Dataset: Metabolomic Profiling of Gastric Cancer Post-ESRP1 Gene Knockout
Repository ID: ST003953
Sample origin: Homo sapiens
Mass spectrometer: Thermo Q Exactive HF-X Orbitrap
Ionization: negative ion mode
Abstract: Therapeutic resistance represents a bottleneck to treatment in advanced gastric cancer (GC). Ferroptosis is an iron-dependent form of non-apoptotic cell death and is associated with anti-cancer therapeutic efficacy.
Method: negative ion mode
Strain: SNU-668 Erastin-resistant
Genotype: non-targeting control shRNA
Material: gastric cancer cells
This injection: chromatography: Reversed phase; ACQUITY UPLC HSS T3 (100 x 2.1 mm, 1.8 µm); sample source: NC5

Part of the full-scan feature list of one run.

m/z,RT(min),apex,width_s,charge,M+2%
108.019,0.98,1.6e6,8,-,-
110.024,0.98,1.5e6,9,-,-
152.022,0.98,1.4e6,7,-,-
236.865,0.98,3.2e5,16,-,-
188.999,0.99,4.5e5,6,-,-
210.981,0.99,5.6e5,8,-,-
230.858,0.99,3.9e5,25,-,-
278.954,0.99,3.2e5,7,-,-
214.021,0.99,2.9e5,3,-,-
249.003,1.00,7.8e5,8,-,-
112.985,1.00,3.5e6,3,-,-
350.816,1.00,2.9e5,29,-,-
361.089,1.01,5.6e5,5,-,-
346.991,1.01,3.5e5,8,-,-
73.028,1.02,9.7e5,11,-,-
341.039,1.02,3.3e6,4,-,-
289.068,1.02,2.6e6,10,1,-
174.977,1.02,1.3e6,11,-,-
200.056,1.02,6.2e5,7,-,-
154.918,1.02,5.8e5,33,-,-
99.008,1.02,5.6e5,11,-,-
152.034,1.02,4.8e5,6,-,-
306.058,1.03,1.1e6,5,-,-
236.978,1.03,6.2e5,9,-,-
176.974,1.03,4.3e5,8,-,-
140.034,1.03,3.9e5,11,-,-
360.141,1.03,3.5e5,5,-,-
110.024,1.03,2.7e6,5,-,-
415.976,1.03,3.6e5,5,-,-
342.044,1.04,3.7e6,6,1,-
104.034,1.04,1.3e6,6,-,-
440.021,1.04,4.7e5,5,-,-
314.905,1.04,3.5e5,8,-,-
266.005,1.04,3.4e5,5,-,-
302.051,1.05,3.7e6,5,-,-
238.025,1.05,2.5e6,11,1,32
128.034,1.05,2.3e6,5,-,-
358.018,1.05,1.4e6,5,1,-
135.894,1.05,6.1e5,7,-,-
462.003,1.05,5.4e5,5,-,-
216.043,1.05,4.7e5,6,-,-
122.024,1.05,4.6e5,26,-,-
284.041,1.05,3.3e5,5,-,-
477.976,1.05,3.2e5,4,-,-
136.891,1.05,1.7e6,7,-,-
240.051,1.05,1.6e6,5,1,-
253.999,1.05,1.4e6,9,-,-
155.865,1.05,9.0e5,7,-,-
205.839,1.05,5.6e5,9,-,-
311.958,1.05,5.0e5,10,-,-
210.065,1.05,4.9e5,7,-,-
400.003,1.05,3.9e5,10,-,-
196.061,1.05,3.4e5,5,-,-
275.986,1.05,2.8e5,7,-,-
131.082,1.06,2.0e6,5,1,-
321.049,1.06,7.7e5,4,-,-
217.082,1.06,6.4e5,4,-,-
295.984,1.06,4.5e5,9,-,-
313.955,1.06,3.6e5,10,-,-
190.892,1.06,3.5e5,4,-,-
297.981,1.06,3.1e5,8,-,-
273.989,1.06,3.0e5,5,-,-
300.025,1.07,1.0e6,7,-,-
315.999,1.07,5.0e5,6,-,-
383.122,1.07,3.1e5,4,-,-
246.109,1.07,7.5e5,4,-,-
255.996,1.07,5.5e5,4,-,-
325.065,1.07,4.7e5,6,-,-
352.861,1.07,2.8e5,8,-,-
285.073,1.08,7.2e5,5,-,-
108.901,1.08,3.2e6,3,-,-
303.083,1.08,2.0e6,5,1,-
131.082,1.08,2.0e6,6,-,-
112.985,1.09,2.8e6,4,-,-
153.868,1.09,1.4e6,7,-,-
207.836,1.09,5.6e5,8,-,-
199.072,1.09,4.1e5,6,-,-
96.965,1.09,3.7e5,10,-,-
147.048,1.09,3.0e5,18,-,-
96.951,1.09,9.1e5,10,-,-
158.846,1.09,4.6e5,4,-,-
195.810,1.09,1.7e6,7,-,-
199.804,1.09,1.0e6,7,-,-
157.862,1.09,5.1e5,9,-,-
188.009,1.09,3.5e5,6,-,-
108.901,1.10,3.3e6,6,-,-
197.807,1.10,1.9e6,7,-,-
164.835,1.10,1.8e6,6,-,-
112.895,1.10,4.3e5,27,-,-
213.889,1.10,3.0e5,6,-,-
166.027,1.10,2.9e5,3,-,-
170.832,1.11,5.1e5,6,-,-
290.929,1.11,3.1e5,6,-,-
128.034,1.11,1.8e6,27,-,-
91.018,1.12,6.4e5,3,-,-
168.835,1.12,2.8e5,5,-,-
172.830,1.12,2.9e5,5,-,-
300.749,1.13,3.3e5,14,-,-
89.039,1.14,9.1e5,2,-,-
284.775,1.14,4.6e5,16,-,-
